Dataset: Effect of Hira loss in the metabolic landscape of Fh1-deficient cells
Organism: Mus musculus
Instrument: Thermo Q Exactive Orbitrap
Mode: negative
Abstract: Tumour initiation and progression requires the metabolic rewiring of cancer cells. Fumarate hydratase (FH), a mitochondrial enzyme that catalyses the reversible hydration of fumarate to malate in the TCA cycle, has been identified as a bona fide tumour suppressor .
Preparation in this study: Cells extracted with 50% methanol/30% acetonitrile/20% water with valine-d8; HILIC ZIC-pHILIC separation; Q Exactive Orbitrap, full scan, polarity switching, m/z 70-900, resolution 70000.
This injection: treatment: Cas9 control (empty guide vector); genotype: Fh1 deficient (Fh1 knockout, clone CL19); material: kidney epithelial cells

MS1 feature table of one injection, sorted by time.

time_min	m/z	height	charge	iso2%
9.53	302.001	9.8e4	-	-
9.53	167.852	9.4e4	-	-
9.53	229.083	7.7e4	-	-
9.53	187.025	7.6e4	-	-
9.55	231.099	8.2e5	1	-
9.55	328.028	7.8e5	1	7
9.55	292.017	5.0e5	-	-
9.55	235.954	3.6e5	-	-
9.55	154.948	3.5e5	-	-
9.55	232.925	3.2e5	-	-
9.55	164.036	2.7e5	-	-
9.55	116.929	1.8e5	-	-
9.55	343.064	1.7e5	-	-
9.55	175.061	1.5e5	-	-
9.55	365.151	1.5e5	-	-
9.55	406.006	1.3e5	-	-
9.55	461.161	1.0e5	-	-
9.55	411.091	9.5e4	-	-
9.55	312.973	9.3e4	-	-
9.55	219.165	8.5e4	-	-
9.55	412.075	7.6e4	-	-
9.55	250.037	7.3e4	-	-
9.57	208.935	5.3e5	-	-
9.57	215.033	3.5e5	-	-
9.57	254.883	2.6e5	-	-
9.57	210.932	2.3e5	-	-
9.57	173.958	2.0e5	-	-
9.57	377.143	1.6e5	-	-
9.57	174.955	1.6e5	-	-
9.57	206.047	1.4e5	-	-
9.57	217.049	1.2e5	-	-
9.57	286.913	1.0e5	-	-
9.57	166.047	9.5e4	-	-
9.57	140.920	8.6e4	-	-
9.57	187.098	7.9e4	-	-
9.58	78.919	2.6e5	-	-
9.60	334.106	1.3e5	-	-
9.60	148.033	1.0e5	-	-
9.60	140.036	9.7e4	-	-
9.60	270.739	7.6e4	-	-
9.62	322.114	1.4e5	-	-
9.62	107.934	9.0e4	-	-
9.64	397.005	2.9e5	1	-
9.64	300.132	2.4e5	-	-
9.64	321.024	2.2e5	-	-
9.64	239.078	1.3e5	-	-
9.64	321.032	7.3e4	-	-
9.64	241.012	7.2e4	-	-
9.64	221.150	7.1e4	-	-
9.66	123.902	6.9e5	-	-
9.66	325.126	2.4e5	-	-
9.66	331.073	1.7e5	-	-
9.66	735.291	1.5e5	-	-
9.66	476.110	1.3e5	-	-
9.66	190.016	7.6e4	-	-
9.66	295.083	7.5e4	-	-
9.68	73.029	5.0e5	-	-
9.68	385.147	3.4e5	-	-
9.68	125.900	2.3e5	-	-
9.68	347.104	8.5e4	-	-
9.70	145.053	5.6e5	-	-
9.70	135.082	1.5e5	-	-
9.70	148.041	1.5e5	-	-
9.72	107.025	6.3e5	-	-
9.72	329.088	2.5e5	-	-
9.72	145.043	2.4e5	-	-
9.74	481.165	3.8e5	1	-
9.74	567.239	2.6e5	-	-
9.74	74.024	1.3e5	-	-
9.74	107.050	1.2e5	-	-
9.76	109.041	7.0e5	-	-
9.76	98.025	5.0e5	-	-
9.76	101.072	4.4e5	-	-
9.76	125.901	3.5e5	-	-
9.76	82.030	2.0e5	-	-
9.76	251.166	1.9e5	-	-
9.76	692.253	1.7e5	-	-
9.76	327.014	1.3e5	-	-
9.78	524.202	5.3e5	1	-
9.78	265.021	3.4e5	-	-
9.78	97.041	2.1e5	-	-
9.78	92.022	1.7e5	-	-
9.78	99.056	1.5e5	-	-
9.78	459.171	1.2e5	-	-
9.78	106.017	6.7e4	-	-
9.80	243.039	5.4e5	-	-
9.80	71.014	1.3e5	-	-
9.80	84.045	1.2e5	-	-
9.80	607.229	7.1e4	-	-
9.82	188.068	3.9e5	-	-
9.82	130.096	1.3e5	-	-
9.82	72.993	1.1e5	-	-
9.83	73.029	4.9e5	-	-
9.83	145.106	3.5e5	-	-
9.83	127.898	1.4e5	-	-
9.83	126.039	9.8e4	-	-
9.83	345.024	8.8e4	-	-
9.85	231.099	6.5e5	1	-
9.85	487.179	3.8e5	1	-
9.85	341.110	2.5e5	-	-
